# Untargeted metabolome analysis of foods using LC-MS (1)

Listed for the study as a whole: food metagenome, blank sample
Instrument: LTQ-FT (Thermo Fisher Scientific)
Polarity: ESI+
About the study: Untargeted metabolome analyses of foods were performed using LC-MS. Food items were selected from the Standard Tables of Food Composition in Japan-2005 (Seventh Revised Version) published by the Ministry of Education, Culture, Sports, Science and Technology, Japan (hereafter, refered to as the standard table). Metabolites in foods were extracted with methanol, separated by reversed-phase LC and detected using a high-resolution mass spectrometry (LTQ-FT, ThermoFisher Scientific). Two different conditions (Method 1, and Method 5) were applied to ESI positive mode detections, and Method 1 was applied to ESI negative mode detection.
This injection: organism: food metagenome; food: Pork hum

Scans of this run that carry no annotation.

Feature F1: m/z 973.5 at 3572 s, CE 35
mz: [497.7, 573.5, 736.6, 789.2, 797.3, 813.4, 828.3, 933.5, 939.5, 941.7]
rel: [15, 28, 13, 15, 33, 22, 39, 35, 32, 100]

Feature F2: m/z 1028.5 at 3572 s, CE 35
mz: [501.9, 581.8, 717.8, 853.9, 946.7, 1002.8, 1011.4]
rel: [16, 34, 100, 14, 93, 31, 14]

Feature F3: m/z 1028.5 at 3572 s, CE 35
mz: [355.1, 413.9, 744.5, 747.5, 853.5, 854.6, 885.1, 906.8]
rel: [19, 20, 14, 31, 31, 24, 100, 36]

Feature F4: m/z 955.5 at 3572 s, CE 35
mz: [275.3, 401.9, 511.2, 566.3, 630.9, 910.4]
rel: [14, 12, 49, 71, 39, 100]

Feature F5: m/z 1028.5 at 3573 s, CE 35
mz: [370.1, 497.2, 647.9, 704.5, 831.1, 966.2, 985.0, 992.8, 1004.4, 1010.5]
rel: [6, 18, 7, 29, 100, 26, 7, 33, 88, 45]

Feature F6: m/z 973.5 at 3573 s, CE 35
mz: [392.6, 531.4, 716.1, 846.6, 860.6, 885.4, 941.6, 944.3, 956.9, 957.5]
rel: [40, 64, 58, 48, 61, 37, 33, 100, 51, 38]

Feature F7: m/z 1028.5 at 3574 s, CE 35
mz: [312.1, 580.5, 588.5, 692.6, 721.2, 899.5, 921.1, 972.9, 1010.9, 1011.7]
rel: [47, 15, 33, 14, 23, 34, 30, 100, 48, 50]

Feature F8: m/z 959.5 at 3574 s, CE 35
mz: [555.6, 631.0, 892.8, 922.4]
rel: [49, 82, 100, 64]

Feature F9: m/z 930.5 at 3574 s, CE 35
mz: [308.2, 382.3, 650.0, 652.5, 733.8, 804.4, 807.5, 840.7, 912.0, 912.8]
rel: [41, 32, 20, 31, 21, 100, 47, 77, 72, 46]

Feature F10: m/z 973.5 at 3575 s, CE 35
mz: [506.5, 597.5, 832.8, 943.9]
rel: [9, 26, 5, 100]

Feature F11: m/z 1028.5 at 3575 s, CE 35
mz: [317.0, 556.1, 624.4, 686.6, 882.2, 900.8, 960.3, 965.5, 975.0, 1006.5]
rel: [14, 20, 7, 14, 40, 26, 16, 9, 21, 100]

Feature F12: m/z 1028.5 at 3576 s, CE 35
mz: [803.2, 900.6]
rel: [87, 100]

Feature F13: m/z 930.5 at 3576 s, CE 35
mz: [444.1, 741.6, 768.0, 871.2, 911.7]
rel: [24, 38, 36, 100, 23]

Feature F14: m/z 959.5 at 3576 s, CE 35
mz: [365.4, 397.4, 423.5, 426.3, 762.9, 769.1, 787.3, 900.0, 923.6, 944.0]
rel: [23, 22, 58, 20, 32, 58, 43, 69, 38, 100]

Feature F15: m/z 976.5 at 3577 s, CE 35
mz: [472.7, 714.0, 818.6, 876.1, 932.6, 958.5]
rel: [14, 100, 35, 51, 33, 43]

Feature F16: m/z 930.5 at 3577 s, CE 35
mz: [377.7, 582.5, 735.6, 812.4, 816.4, 818.4, 858.6, 865.1, 875.0, 886.1]
rel: [12, 40, 34, 14, 37, 100, 13, 18, 38, 60]

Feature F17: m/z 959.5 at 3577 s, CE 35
mz: [898.9, 945.2]
rel: [100, 60]

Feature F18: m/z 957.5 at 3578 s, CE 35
mz: [486.4, 701.4, 706.8, 858.9, 861.2, 899.5, 916.7, 919.5, 926.9, 939.4]
rel: [38, 27, 39, 100, 47, 59, 50, 90, 82, 44]

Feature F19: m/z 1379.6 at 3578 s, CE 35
mz: [408.8, 433.3, 898.7, 1128.9, 1335.9, 1336.7]
rel: [78, 72, 38, 100, 45, 25]

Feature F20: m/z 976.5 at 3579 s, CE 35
mz: [455.2, 458.1, 566.6, 616.5, 712.0, 806.4, 814.5, 828.8, 876.2, 917.0]
rel: [36, 46, 29, 74, 20, 89, 100, 27, 75, 67]

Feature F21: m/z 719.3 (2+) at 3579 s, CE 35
mz: [347.4, 489.6, 588.1, 666.3, 672.3, 700.9, 896.6, 1003.9, 1065.0, 1069.1]
rel: [24, 51, 26, 20, 100, 26, 28, 64, 41, 25]

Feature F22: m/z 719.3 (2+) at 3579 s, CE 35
mz: [315.5, 503.3, 612.2, 697.2, 698.4, 701.6, 702.5, 703.5, 739.6, 778.3]
rel: [45, 44, 45, 96, 100, 58, 70, 73, 57, 56]

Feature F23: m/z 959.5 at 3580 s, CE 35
mz: [425.3, 485.4, 797.7, 798.5, 844.6, 878.1, 899.3, 900.7, 915.8, 923.6]
rel: [51, 58, 57, 55, 57, 61, 100, 60, 57, 51]

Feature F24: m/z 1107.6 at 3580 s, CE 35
mz: [414.9, 439.1, 481.6, 769.5, 882.4, 1088.3]
rel: [13, 14, 56, 10, 29, 100]

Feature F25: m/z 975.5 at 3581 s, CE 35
mz: [292.2, 328.6, 394.3, 457.5, 616.3, 655.2, 798.5, 816.8, 953.8, 957.9]
rel: [19, 43, 13, 41, 36, 20, 10, 13, 100, 33]

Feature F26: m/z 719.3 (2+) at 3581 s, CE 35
mz: [420.6, 597.5, 696.9, 697.9, 701.1, 705.3, 729.7, 834.2, 860.7, 948.1]
rel: [37, 36, 100, 64, 99, 37, 41, 41, 40, 36]

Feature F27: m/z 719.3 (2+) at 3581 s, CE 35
mz: [212.9, 503.3, 620.5, 644.5, 645.8, 660.3, 684.4, 701.6, 935.0, 1255.6]
rel: [8, 10, 24, 61, 35, 9, 33, 100, 14, 28]

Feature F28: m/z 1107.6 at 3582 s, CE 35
mz: [301.2, 325.6, 840.8, 865.3, 991.3]
rel: [100, 13, 10, 43, 50]

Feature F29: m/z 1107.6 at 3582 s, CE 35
mz: [593.9, 915.7, 1020.4, 1072.8]
rel: [31, 57, 100, 60]

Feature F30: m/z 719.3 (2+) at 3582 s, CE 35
mz: [325.2, 371.0, 515.1, 702.3, 709.6, 818.5, 845.9, 893.9, 905.1, 1111.6]
rel: [16, 14, 14, 42, 84, 49, 100, 21, 20, 43]

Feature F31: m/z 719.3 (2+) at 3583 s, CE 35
mz: [287.5, 479.3, 511.7, 674.3, 687.7, 818.0, 937.0, 975.1, 977.9, 1021.9]
rel: [12, 17, 22, 7, 74, 100, 5, 14, 15, 11]

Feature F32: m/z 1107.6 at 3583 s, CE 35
mz: [357.9, 645.3, 763.3, 807.5, 970.0, 1080.8]
rel: [8, 12, 19, 21, 8, 100]

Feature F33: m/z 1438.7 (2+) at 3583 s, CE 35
mz: [1896.1, 1899.2, 1914.6, 1928.7, 1966.0, 1973.3, 1977.5, 1994.9, 1996.6, 1997.6]
rel: [22, 21, 28, 100, 26, 72, 24, 47, 27, 45]

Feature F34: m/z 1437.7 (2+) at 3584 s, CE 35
mz: [1813.6, 1877.4, 1940.7, 1953.5, 1954.4, 1959.6, 1968.8, 1985.2, 1988.0, 1989.2]
rel: [19, 19, 38, 36, 22, 37, 19, 22, 59, 100]

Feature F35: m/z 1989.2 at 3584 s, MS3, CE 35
mz: [1898.2, 1937.1, 1944.6, 1946.4, 1958.8, 1969.1, 1975.9, 1980.4, 1986.7, 1989.1]
rel: [45, 27, 58, 29, 30, 42, 32, 41, 100, 66]

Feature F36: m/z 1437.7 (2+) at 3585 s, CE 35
mz: [1914.4, 1936.2, 1946.7, 1957.3, 1973.4, 1976.5, 1977.2, 1993.0, 1995.6, 1996.7]
rel: [12, 10, 14, 10, 40, 20, 100, 13, 20, 14]

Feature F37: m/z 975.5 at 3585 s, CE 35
mz: [422.7, 457.6, 547.2, 616.1, 633.3, 712.2, 814.4, 906.7, 949.7, 968.0]
rel: [33, 39, 33, 100, 36, 69, 90, 94, 58, 41]

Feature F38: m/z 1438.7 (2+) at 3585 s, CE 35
mz: [1903.8, 1923.8, 1933.4, 1935.9, 1951.7, 1953.0, 1981.4, 1983.4, 1986.2, 1998.9]
rel: [54, 54, 100, 92, 45, 91, 33, 35, 40, 84]

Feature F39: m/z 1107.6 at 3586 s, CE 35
mz: [365.5, 377.3, 403.2, 421.6, 437.9, 535.5, 614.7, 615.8, 747.3, 1020.7]
rel: [12, 12, 26, 21, 56, 36, 16, 66, 100, 55]

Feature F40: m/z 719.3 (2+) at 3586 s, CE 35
mz: [217.6, 489.8, 526.2, 528.9, 537.2, 583.5, 663.0, 687.5, 869.6, 1103.1]
rel: [10, 34, 19, 8, 24, 17, 22, 16, 100, 27]

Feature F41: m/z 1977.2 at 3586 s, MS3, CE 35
mz: [1765.2, 1878.6, 1922.8, 1938.1, 1941.9, 1944.2, 1950.2, 1958.4, 1960.3, 1966.4]
rel: [40, 30, 47, 29, 48, 100, 48, 93, 41, 34]

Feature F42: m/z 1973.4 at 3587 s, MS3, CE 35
mz: [1788.1, 1914.9, 1934.0, 1942.1, 1944.2, 1948.0, 1951.0, 1959.6, 1967.6, 1970.1]
rel: [33, 87, 74, 21, 33, 34, 100, 52, 44, 21]

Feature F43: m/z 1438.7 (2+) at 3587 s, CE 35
mz: [1914.6, 1953.2, 1957.0, 1966.1, 1966.9, 1979.1, 1984.8, 1987.0, 1989.4, 1997.0]
rel: [19, 23, 51, 25, 23, 28, 32, 100, 23, 87]

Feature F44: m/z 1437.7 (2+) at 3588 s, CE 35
mz: [1925.7, 1938.5, 1966.6, 1968.4, 1977.9, 1980.8, 1987.5, 1993.3, 1997.3, 1999.6]
rel: [65, 44, 38, 44, 40, 100, 82, 38, 56, 38]

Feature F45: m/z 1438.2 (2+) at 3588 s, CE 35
mz: [1809.0, 1862.8, 1876.9, 1905.5, 1953.5, 1961.7, 1971.9, 1975.2, 1978.6, 1992.9]
rel: [15, 13, 17, 41, 15, 15, 32, 34, 15, 100]

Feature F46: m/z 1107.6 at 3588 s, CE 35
mz: [457.6, 574.7]
rel: [61, 100]

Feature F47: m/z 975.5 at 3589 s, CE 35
mz: [258.1, 295.9, 337.0, 422.0, 439.3, 458.8, 571.3, 598.4, 617.3, 796.2]
rel: [33, 47, 54, 30, 28, 67, 34, 51, 55, 100]

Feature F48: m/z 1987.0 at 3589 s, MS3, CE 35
mz: [1891.5, 1922.1, 1933.6, 1945.8, 1957.9, 1970.2, 1972.7, 1973.6, 1977.3, 1980.7]
rel: [17, 7, 20, 16, 6, 9, 12, 100, 16, 6]

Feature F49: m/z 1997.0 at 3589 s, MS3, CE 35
mz: [1893.7, 1914.8, 1934.5, 1942.8, 1955.0, 1960.1, 1961.7, 1974.8, 1976.5, 1988.9]
rel: [34, 64, 39, 100, 90, 50, 36, 50, 30, 28]

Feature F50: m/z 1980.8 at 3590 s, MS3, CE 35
mz: [1857.2, 1913.2, 1916.1, 1923.7, 1928.9, 1954.2, 1957.1, 1971.3, 1972.9, 1976.6]
rel: [14, 21, 12, 44, 20, 12, 37, 42, 100, 27]

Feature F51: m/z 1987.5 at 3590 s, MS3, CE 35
mz: [1887.5, 1912.3, 1921.0, 1950.0, 1952.6, 1954.8, 1965.7, 1972.4, 1984.6, 1987.6]
rel: [8, 8, 18, 100, 10, 19, 28, 43, 7, 14]

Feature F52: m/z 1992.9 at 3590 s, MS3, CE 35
mz: [1879.9, 1910.8, 1938.6, 1945.9, 1966.8, 1968.0, 1970.3, 1980.6, 1988.6, 1990.0]
rel: [77, 56, 39, 32, 100, 30, 33, 29, 34, 31]

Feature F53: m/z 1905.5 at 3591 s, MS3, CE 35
mz: [1784.9, 1812.7, 1833.1, 1875.9, 1889.1, 1891.7, 1892.4, 1898.7, 1901.9, 1905.3]
rel: [13, 18, 13, 16, 9, 52, 11, 15, 100, 10]

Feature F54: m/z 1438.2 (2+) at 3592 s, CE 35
mz: [1941.4, 1953.5, 1954.2, 1963.5, 1977.4, 1978.7, 1989.5, 1991.4, 1992.7, 1994.4]
rel: [9, 6, 14, 5, 30, 7, 100, 8, 54, 5]

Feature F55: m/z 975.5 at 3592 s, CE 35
mz: [422.6, 458.6, 459.2, 563.6, 580.4, 615.6, 814.2, 868.4, 886.9]
rel: [13, 25, 24, 39, 54, 100, 70, 45, 74]

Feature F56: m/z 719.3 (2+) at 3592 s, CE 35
mz: [327.2, 466.8, 589.2, 595.8, 687.6, 802.4, 807.4, 945.8, 966.3, 1090.1]
rel: [20, 28, 47, 28, 40, 100, 29, 41, 17, 32]

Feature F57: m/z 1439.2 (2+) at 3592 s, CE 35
mz: [1920.1, 1946.9, 1957.1, 1957.8, 1971.9, 1984.5, 1987.9, 1989.8, 1992.0, 1999.1]
rel: [32, 91, 90, 100, 54, 93, 53, 48, 74, 44]

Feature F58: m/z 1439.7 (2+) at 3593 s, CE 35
mz: [1928.1, 1935.6, 1946.5, 1958.4, 1965.7, 1971.7, 1972.5, 1978.4, 1991.8, 1993.4]
rel: [45, 25, 37, 43, 52, 100, 21, 26, 96, 26]

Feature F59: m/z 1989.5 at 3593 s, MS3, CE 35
mz: [1920.4, 1929.8, 1934.7, 1944.8, 1948.5, 1955.0, 1968.5, 1977.0, 1978.8, 1981.3]
rel: [76, 96, 76, 52, 100, 72, 61, 37, 50, 41]

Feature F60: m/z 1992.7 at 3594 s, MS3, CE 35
mz: [1936.0, 1939.6, 1954.5, 1967.7, 1970.4, 1976.5, 1984.4, 1986.6, 1988.0, 1992.4]
rel: [87, 19, 43, 23, 18, 100, 36, 17, 39, 61]
